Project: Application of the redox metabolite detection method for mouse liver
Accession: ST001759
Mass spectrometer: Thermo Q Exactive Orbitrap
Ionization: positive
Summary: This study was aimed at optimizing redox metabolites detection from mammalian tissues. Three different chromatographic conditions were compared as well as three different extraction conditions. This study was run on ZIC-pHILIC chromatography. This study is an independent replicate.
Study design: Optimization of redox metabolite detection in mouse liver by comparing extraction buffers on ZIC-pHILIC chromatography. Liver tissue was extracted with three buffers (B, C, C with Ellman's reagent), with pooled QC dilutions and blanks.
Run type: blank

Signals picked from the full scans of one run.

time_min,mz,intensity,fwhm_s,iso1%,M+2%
11.53,240.142,3.2e4,22,-,-
11.53,127.075,3.0e4,99,-,-
11.57,74.096,3.7e6,9,-,-
11.57,242.914,5.5e4,466,-,-
11.60,98.984,3.7e4,9,-,-
11.64,168.123,3.0e4,42,-,-
11.71,362.211,3.1e4,46,-,-
11.75,74.096,2.8e6,7,-,-
11.75,685.202,2.8e4,37,-,-
11.79,139.050,5.5e4,11,-,-
11.79,148.025,3.2e4,198,-,-
11.79,408.272,3.2e4,64,-,-
11.79,340.267,2.8e4,42,-,-
11.82,142.939,1.0e5,22,-,-
11.82,157.029,2.9e4,227,-,-
11.86,164.921,1.7e5,24,-,-
11.86,240.956,4.5e4,22,-,-
11.86,239.922,4.2e4,28,-,-
11.86,138.091,2.8e4,39,-,-
11.89,204.913,5.5e4,24,-,-
11.89,260.001,3.1e4,22,-,-
11.89,220.133,2.9e4,77,-,-
11.93,135.102,4.6e5,18,-,-
11.93,238.888,5.3e4,22,-,-
11.93,98.984,4.2e4,50,-,-
11.93,394.352,3.5e4,99,-,-
11.93,214.180,3.4e4,171,-,-
11.93,154.086,2.7e4,33,-,-
11.97,173.165,3.1e4,72,-,-
11.97,123.080,2.7e4,15,-,-
12.00,139.018,2.0e5,18,-,-
12.00,125.038,3.0e4,31,-,-
12.04,74.096,3.6e6,22,-,-
12.04,135.080,2.9e4,48,-,-
12.04,229.235,2.9e4,28,-,-
12.08,125.096,3.2e4,99,-,-
12.08,178.123,3.1e4,53,-,-
12.08,465.376,2.9e4,64,-,-
12.08,251.046,2.7e4,31,-,-
12.11,135.102,4.5e5,11,-,-
12.11,620.436,4.4e4,244,-,-
12.11,526.431,3.5e4,123,-,-
12.11,252.123,3.4e4,59,-,-
12.11,261.121,2.9e4,85,-,-
12.11,178.131,2.8e4,37,-,-
12.11,372.066,2.7e4,24,-,-
12.19,139.050,5.3e4,11,-,-
12.19,256.263,3.6e4,55,-,-
12.19,327.253,2.8e4,35,-,-
12.22,101.096,3.4e4,70,-,-
12.22,557.246,3.2e4,57,-,-
12.22,173.154,2.9e4,90,-,-
12.30,157.134,2.8e4,13,-,-
12.30,250.891,2.7e4,28,-,-
12.33,125.038,4.1e4,28,-,-
12.33,166.107,2.7e4,33,-,-
12.37,234.149,2.8e4,18,-,-
12.41,139.018,2.1e5,18,-,-
12.44,304.937,3.0e4,20,-,-
12.44,229.235,2.8e4,28,-,-
12.48,139.050,5.8e4,13,-,-
12.48,476.394,3.5e4,42,-,-
12.48,448.290,3.1e4,22,-,-
12.48,444.331,2.7e4,59,-,-
12.52,130.159,4.2e5,81,-,-
12.52,415.211,3.5e4,107,-,-
12.52,236.113,2.8e4,96,-,-
12.55,139.018,1.8e5,11,-,-
12.55,137.984,6.3e4,442,-,-
12.55,206.067,3.2e4,101,-,-
12.55,154.086,2.8e4,18,-,-
12.55,157.029,2.7e4,53,-,-
12.59,135.102,4.4e5,9,-,-
12.59,146.165,4.3e5,22,-,-
12.59,236.897,5.6e4,485,-,-
12.59,322.910,3.5e4,85,-,-
12.59,179.064,3.1e4,39,-,-
12.59,240.142,2.9e4,48,-,-
12.59,183.102,2.7e4,35,-,-
12.62,169.122,3.7e4,61,-,-
12.70,74.096,2.7e6,9,-,-
12.70,759.221,2.7e4,18,-,-
12.73,100.024,2.7e4,61,-,-
12.77,218.895,3.9e4,199,-,-
12.81,74.096,2.9e6,11,-,-
12.81,202.934,2.9e4,79,-,-
12.81,488.300,2.7e4,20,-,-
12.84,135.102,4.3e5,18,-,-
12.84,374.857,3.3e4,39,-,-
12.88,139.050,6.2e4,20,-,-
12.88,195.974,3.9e4,125,-,-
12.88,212.986,3.0e4,94,-,-
12.88,117.102,2.9e4,39,-,-
12.92,457.158,2.8e4,57,-,-
12.95,139.018,2.0e5,22,-,-
12.95,332.999,3.2e4,37,-,-
12.95,125.038,2.8e4,22,-,-
12.99,74.096,3.2e6,15,-,-
12.99,203.956,7.8e4,420,-,-
12.99,304.936,3.0e4,139,71,-
12.99,132.102,2.9e4,11,-,-
13.03,468.389,3.0e4,15,-,-
13.03,570.457,2.8e4,35,-,-
13.17,435.300,2.7e4,18,-,-
13.21,146.165,4.4e5,33,-,-
13.21,139.018,1.7e5,24,-,-
13.21,116.002,3.0e4,13,-,-
13.21,225.196,2.7e4,37,-,-
13.25,98.984,4.2e4,50,-,-
13.25,374.857,3.1e4,33,-,-
13.25,244.191,3.0e4,64,-,-
13.25,125.038,2.9e4,18,-,-
13.39,266.914,2.8e4,125,-,-
13.43,146.165,5.3e5,37,-,-
13.43,139.050,6.7e4,37,-,-
13.43,220.133,3.6e4,57,-,-
13.43,424.363,3.4e4,26,-,-
13.43,415.042,3.2e4,31,-,-
13.46,125.038,3.4e4,11,-,-
13.50,414.850,2.8e4,13,-,-
13.54,130.159,4.1e5,41,-,-
13.54,468.389,2.8e4,11,-,-
13.57,117.139,3.3e4,129,-,-
13.57,362.211,2.8e4,28,-,-
13.65,139.050,6.5e4,15,-,-
13.65,184.073,4.2e4,26,-,-
13.65,126.055,3.7e4,65,-,-
13.65,125.038,3.5e4,15,-,-
13.65,482.405,3.4e4,58,-,-
13.65,444.331,3.2e4,78,-,-
13.65,150.027,3.2e4,39,-,-
13.65,394.352,3.0e4,15,-,-
13.68,98.984,3.7e4,9,-,-
13.68,211.952,2.8e4,15,-,-
13.72,340.882,3.6e4,147,-,-
13.76,322.910,3.1e4,91,-,-
13.79,135.102,4.5e5,13,-,-
13.79,139.018,1.6e5,11,-,-
13.79,98.984,4.1e4,21,-,-
13.79,171.959,2.8e4,235,-,-
13.90,244.190,3.0e4,20,-,-
13.90,327.078,2.8e4,26,-,-
13.94,173.165,3.1e4,60,-,-
13.98,493.350,3.1e4,22,-,-
14.04,135.102,4.9e5,9,-,-
14.04,139.018,1.7e5,10,-,-
14.04,139.050,6.7e4,15,-,-
14.04,220.133,2.8e4,41,-,-
14.11,139.050,5.7e4,9,-,-
14.14,125.038,3.1e4,28,-,-
14.14,116.071,2.8e4,105,-,-
14.19,74.098,3.9e4,6,-,-
14.19,415.211,3.2e4,95,-,-
14.24,74.096,3.9e6,11,5,-
14.29,128.954,1.0e6,44,-,-
14.29,139.050,6.1e4,6,-,-
14.31,139.018,1.7e5,17,-,-
14.34,135.102,4.6e5,21,-,-
14.34,143.040,1.3e5,115,-,-
14.39,98.984,4.1e4,15,-,-
14.39,435.300,3.0e4,151,-,-
14.39,327.253,2.9e4,77,-,-
14.41,488.300,2.7e4,66,-,-
14.41,125.038,2.7e4,8,-,-
14.51,74.096,3.6e6,14,-,-
14.51,139.018,1.7e5,11,-,-
14.59,98.984,3.8e4,18,-,-
14.62,74.098,5.5e4,17,-,-
14.69,125.038,2.9e4,23,-,-
14.74,130.159,3.4e5,48,-,-
14.74,139.050,5.5e4,30,-,-
14.74,211.952,3.1e4,143,-,-
14.79,128.953,9.8e5,41,-,-
14.82,139.018,1.7e5,26,-,-
14.87,139.050,6.3e4,8,-,-
14.87,170.925,2.7e4,96,-,-
14.89,98.984,3.1e4,8,-,-
14.92,135.102,4.8e5,36,-,-
14.97,126.055,3.4e4,57,-,-
14.97,238.180,2.9e4,134,-,-
14.97,175.119,2.8e4,45,-,-
14.99,139.050,6.6e4,14,-,-
15.02,125.038,2.9e4,9,-,-
15.12,74.096,4.4e6,11,6,-
15.12,476.394,3.0e4,83,-,-
15.22,98.984,3.6e4,29,-,-
15.37,74.096,3.4e6,11,5,-
15.37,135.102,4.8e5,21,-,-
15.37,139.018,1.6e5,12,-,-
15.37,195.974,3.0e4,131,-,-
15.37,189.149,2.8e4,81,-,-
15.42,139.050,6.4e4,24,-,-
15.47,139.018,1.5e5,6,-,-
15.50,128.954,9.3e5,35,-,-
15.60,135.102,4.5e5,24,-,-
15.65,74.096,3.6e6,18,-,-
15.65,126.055,3.1e4,23,-,-
15.65,125.038,2.9e4,18,-,-
15.67,127.075,3.3e4,257,-,-
15.67,157.029,2.7e4,17,-,-
15.72,146.165,4.8e5,80,-,-
15.75,75.100,1.9e5,14,-,-
15.80,139.018,1.5e5,11,-,-
15.82,139.050,5.7e4,21,-,-
15.85,74.096,3.7e6,15,5,-
15.85,156.102,3.2e4,163,-,-
16.02,139.050,5.7e4,12,-,-
16.05,75.100,2.0e5,84,-,-
16.05,98.984,3.6e4,6,-,-
16.10,135.102,4.6e5,29,-,-
16.12,74.096,4.3e6,21,-,-
16.12,88.076,1.3e5,139,-,-
16.15,98.984,3.3e4,6,-,-
16.20,114.091,5.2e5,24,-,-
16.20,74.098,4.6e4,26,-,-
16.25,74.096,3.6e6,29,-,-
16.25,146.165,5.0e5,109,-,-
16.25,130.159,3.2e5,63,-,-
16.32,139.018,1.3e5,9,-,-
16.32,126.055,3.1e4,33,-,-
16.40,139.050,6.3e4,29,-,-
16.45,135.102,4.7e5,9,-,-
16.48,114.091,5.2e5,15,-,-
16.48,139.018,1.3e5,8,-,-
16.50,126.055,2.9e4,20,-,-
16.55,128.953,7.8e5,17,-,-
16.65,98.984,3.6e4,15,-,-
16.68,114.091,5.0e5,6,-,-
16.70,74.096,3.8e6,9,-,-
16.70,135.101,4.6e5,8,-,-
16.80,74.096,3.5e6,9,-,-
16.83,139.050,6.3e4,41,-,-
16.88,424.363,3.0e4,35,-,-
16.90,139.018,1.5e5,27,-,-
16.93,74.096,3.4e6,20,-,-
16.93,280.983,5.3e4,183,-,-
16.95,135.102,4.6e5,14,-,-
16.98,98.984,3.7e4,17,-,-
17.00,452.880,3.0e4,163,-,-
17.08,139.018,1.3e5,11,-,-
17.13,135.102,4.4e5,14,-,-
17.15,374.903,1.3e5,278,-,-
17.15,311.944,3.8e4,148,-,-
17.15,580.322,2.8e4,45,-,-
17.18,74.099,2.8e4,12,-,-
17.20,74.096,3.5e6,23,-,-
17.25,143.040,2.9e5,137,-,-
17.25,375.937,5.7e4,217,-,-
17.28,375.902,3.2e4,134,-,-
17.28,372.065,3.0e4,81,-,-
17.33,98.984,4.0e4,26,-,-
17.41,139.050,5.5e4,9,-,-
17.43,352.921,3.4e4,133,-,-
17.46,135.102,4.9e5,44,-,-
17.46,139.018,1.5e5,27,-,-
17.46,127.075,3.2e4,29,-,-
17.51,74.097,2.7e6,6,-,-
17.51,139.050,5.4e4,6,-,-
17.58,335.907,2.8e4,134,-,-
17.61,233.967,8.1e4,181,-,-
17.63,181.939,3.9e4,32,-,-
17.68,98.984,3.6e4,18,-,-
17.71,139.050,4.1e4,9,-,-
17.73,126.055,4.3e4,71,-,-
17.78,74.096,2.8e6,17,-,-
17.81,256.983,4.1e4,157,-,-
17.83,412.850,2.7e4,12,-,-
17.86,251.978,3.0e4,103,-,-
17.88,346.982,3.0e4,127,-,-
18.06,139.050,4.7e4,17,-,-
18.11,139.018,1.2e5,32,-,-
18.11,257.967,6.4e4,160,-,-
18.13,74.097,2.3e6,6,-,-
18.16,143.040,3.0e5,44,-,-
18.16,98.984,3.2e4,18,-,-
18.19,351.937,7.9e4,253,-,-
18.19,378.900,3.6e4,155,-,-
18.21,74.096,2.9e6,8,-,-
18.24,340.267,4.6e4,30,-,-
18.24,126.055,3.3e4,15,-,-
18.26,143.040,2.9e5,21,-,-
18.26,139.050,5.2e4,8,-,-
18.26,250.994,2.8e4,148,-,-
18.29,74.096,3.0e6,18,-,-
18.29,274.994,9.5e4,195,-,-
18.31,173.117,2.7e4,106,-,-
18.34,130.159,3.1e5,23,-,-
18.36,135.102,4.2e5,20,-,-
18.39,139.050,5.6e4,12,-,-
18.44,221.017,3.9e4,161,-,-
18.44,438.841,3.4e4,11,-,-
18.46,135.102,4.4e5,27,-,-
18.49,139.018,1.2e5,12,-,-
18.51,128.954,9.2e5,32,-,-
18.54,74.097,2.3e6,12,-,-
18.59,126.055,3.4e4,26,-,-
18.61,139.050,5.5e4,11,-,-
18.64,297.960,1.1e5,234,-,-
18.66,114.091,5.2e5,72,-,-
18.69,126.091,3.1e4,30,-,-
18.76,139.050,6.2e4,6,-,-
18.79,139.018,1.1e5,17,-,-
18.84,139.050,5.6e4,18,-,-
18.86,74.096,2.7e6,15,-,-
19.01,139.018,9.8e4,12,-,-
19.01,98.984,2.8e4,11,-,-
19.22,74.097,2.0e6,14,-,-
19.22,114.091,5.1e5,9,-,-
19.22,139.018,9.3e4,20,-,-
19.29,128.954,1.9e6,45,-,-
19.39,139.050,5.5e4,20,-,-
19.42,74.097,1.7e6,8,-,-
19.42,126.055,3.9e4,6,-,-
19.47,202.933,2.7e4,95,-,-
19.49,139.050,5.2e4,36,-,-
19.49,98.984,3.5e4,24,-,-
19.52,74.096,2.3e6,11,-,-
19.59,366.869,3.2e4,59,-,-
19.62,252.928,5.2e4,38,-,-
19.62,402.882,4.5e4,38,-,-
19.62,296.918,3.6e4,41,-,-
19.62,480.821,2.9e4,26,-,-
19.64,552.810,4.4e4,30,-,-
19.64,206.943,4.2e4,54,-,-
19.64,306.902,3.8e4,42,-,-
19.67,226.936,6.6e4,97,-,-
19.67,286.928,4.8e4,45,-,-
19.69,380.874,1.2e5,41,-,-
19.69,308.885,1.2e5,75,-,-
19.72,128.953,3.1e6,29,-,-
19.72,234.917,6.1e5,47,-,-
19.72,274.910,4.4e5,45,-,-
19.72,168.946,3.1e5,51,-,-
19.72,208.938,9.0e4,42,-,-
19.72,414.849,7.7e4,45,-,-
19.72,486.838,5.0e4,35,-,-
19.72,314.903,4.4e4,38,-,-
19.72,126.055,3.5e4,15,-,-
19.74,340.881,1.9e5,41,-,-
19.74,446.845,1.0e5,33,-,-
19.74,374.856,8.9e4,47,-,-
19.74,318.900,6.3e4,42,-,-
19.74,292.908,5.3e4,62,-,-
19.74,322.879,4.6e4,63,-,-
19.74,290.884,4.2e4,60,-,-
19.74,358.892,3.5e4,35,-,-
19.74,586.785,3.2e4,27,-,-
19.74,652.757,3.0e4,41,-,-
19.79,114.091,5.2e5,6,-,-
19.79,98.984,4.0e4,14,-,-
19.84,424.864,4.2e4,36,-,-
19.84,454.842,3.3e4,57,-,-
19.87,128.953,3.0e6,23,1,-
19.87,135.102,4.6e5,9,-,-
19.87,180.964,1.5e5,60,-,-
19.87,484.895,6.5e4,39,-,-
19.87,546.793,3.9e4,45,-,-
19.90,388.851,2.8e4,86,-,-
19.95,284.920,5.4e4,84,-,-
19.95,126.055,3.3e4,42,-,-
20.07,74.096,2.4e6,57,-,-
20.07,139.050,5.4e4,26,-,-
20.30,98.984,4.1e4,26,-,-
20.35,139.018,8.6e4,56,-,-
20.42,139.018,7.4e4,6,-,-
20.50,143.040,3.0e5,44,-,-
20.52,139.050,4.7e4,11,-,-
20.62,126.055,3.9e4,12,-,-
20.65,114.091,5.0e5,11,-,-
20.78,143.040,3.0e5,14,-,-
20.83,114.091,4.8e5,11,-,-
20.95,74.096,2.2e6,8,-,-
